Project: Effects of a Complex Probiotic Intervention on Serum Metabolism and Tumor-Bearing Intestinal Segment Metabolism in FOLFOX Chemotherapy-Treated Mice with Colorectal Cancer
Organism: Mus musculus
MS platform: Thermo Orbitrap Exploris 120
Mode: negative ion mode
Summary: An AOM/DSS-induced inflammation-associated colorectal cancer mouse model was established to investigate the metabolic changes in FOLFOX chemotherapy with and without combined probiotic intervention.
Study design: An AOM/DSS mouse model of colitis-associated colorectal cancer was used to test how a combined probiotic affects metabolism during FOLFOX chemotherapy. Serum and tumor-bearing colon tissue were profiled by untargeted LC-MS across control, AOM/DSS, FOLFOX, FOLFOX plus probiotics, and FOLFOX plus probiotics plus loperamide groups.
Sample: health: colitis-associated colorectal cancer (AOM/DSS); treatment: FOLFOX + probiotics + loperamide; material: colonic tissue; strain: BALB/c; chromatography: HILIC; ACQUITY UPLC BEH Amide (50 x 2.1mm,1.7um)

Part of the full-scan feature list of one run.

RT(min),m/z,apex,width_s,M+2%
0.14,112.003,1.4e5,9,-
0.21,378.154,1.4e5,2,-
0.22,473.281,1.2e6,3,-
0.22,204.980,1.0e6,5,-
0.22,337.204,1.0e6,2,-
0.22,353.032,1.0e6,3,-
0.22,563.280,8.4e5,2,-
0.22,333.006,7.1e5,2,-
0.22,257.968,6.1e5,3,-
0.22,259.027,5.2e5,3,-
0.22,273.043,3.0e5,4,-
0.22,229.017,3.0e5,3,-
0.22,137.966,2.3e5,4,-
0.22,271.984,2.0e5,3,-
0.23,417.208,1.1e6,2,-
0.23,353.214,8.3e5,3,-
0.23,201.057,8.1e5,3,-
0.23,349.001,6.7e5,5,-
0.23,260.022,4.0e5,3,-
0.23,509.329,3.0e5,3,-
0.23,183.004,2.5e5,3,-
0.24,410.160,1.1e6,2,-
0.24,396.144,1.1e6,3,-
0.24,323.167,1.1e6,2,-
0.24,247.027,1.0e6,5,-
0.24,309.152,9.9e5,3,-
0.24,250.144,4.7e5,3,-
0.24,184.991,4.0e5,5,-
0.24,234.973,2.8e5,4,-
0.25,167.037,1.1e6,3,-
0.25,236.095,8.4e5,3,-
0.25,574.449,8.3e5,3,-
0.25,521.292,4.8e5,3,-
0.25,276.017,2.9e5,3,-
0.25,96.960,2.0e5,6,-
0.27,217.017,1.1e6,3,-
0.27,447.062,8.5e5,3,-
0.27,373.043,8.3e5,3,-
0.27,261.006,5.7e5,3,-
0.27,299.025,4.5e5,3,-
0.27,233.154,4.1e5,3,-
0.27,225.044,3.1e5,6,-
0.28,237.149,1.2e6,4,-
0.28,82.954,1.0e6,5,-
0.28,537.287,8.0e5,3,-
0.28,237.079,6.8e5,3,-
0.28,427.140,3.8e5,3,-
0.28,210.016,2.6e5,3,-
0.29,175.024,1.3e6,3,-
0.29,442.294,4.5e5,7,-
0.29,84.951,3.7e5,5,-
0.30,135.045,1.3e6,3,-
0.30,144.045,1.2e6,3,-
0.31,291.231,1.2e6,3,-
0.31,297.278,6.4e5,3,-
0.32,379.224,1.1e6,5,-
0.32,409.234,1.1e6,3,-
0.32,531.257,7.5e5,4,-
0.32,365.231,6.7e5,3,-
0.33,895.578,1.2e6,3,-
0.33,98.024,1.0e6,14,-
0.33,604.361,5.7e5,4,-
0.33,897.591,5.7e5,3,-
0.33,855.584,4.9e5,3,-
0.33,315.253,2.7e5,4,-
0.34,869.562,1.1e6,5,-
0.34,1136.822,9.5e5,4,-
0.34,379.250,8.1e5,6,-
0.34,459.257,7.6e5,4,-
0.34,824.578,7.0e5,3,-
0.34,1115.841,6.3e5,3,-
0.34,353.208,5.8e5,5,-
0.34,890.589,4.9e5,7,-
0.34,100.933,4.3e5,5,-
0.34,130.087,3.9e5,44,-
0.34,335.077,3.8e5,3,-
0.34,457.241,2.8e5,4,-
0.35,1086.805,9.6e5,4,-
0.35,1110.806,6.7e5,3,-
0.35,776.554,6.0e5,7,-
0.35,429.283,3.1e5,3,-
0.37,255.214,1.2e6,5,-
0.37,1088.821,1.2e6,4,-
0.37,1090.836,9.4e5,4,-
0.37,1084.791,6.4e5,3,-
0.37,1060.791,6.3e5,4,-
0.37,512.474,5.9e5,5,-
0.37,253.199,5.9e5,5,-
0.37,343.264,5.7e5,4,-
0.37,151.039,4.1e5,6,-
0.37,1108.793,4.0e5,3,-
0.37,441.265,2.6e5,3,-
0.37,315.233,2.4e5,3,-
0.38,520.289,1.2e6,5,-
0.38,95.952,1.0e6,5,-
0.38,518.273,1.0e6,5,-
0.38,133.991,9.7e5,4,-
0.38,1062.806,9.2e5,5,-
0.38,1064.820,7.6e5,5,-
0.38,164.986,5.2e5,4,-
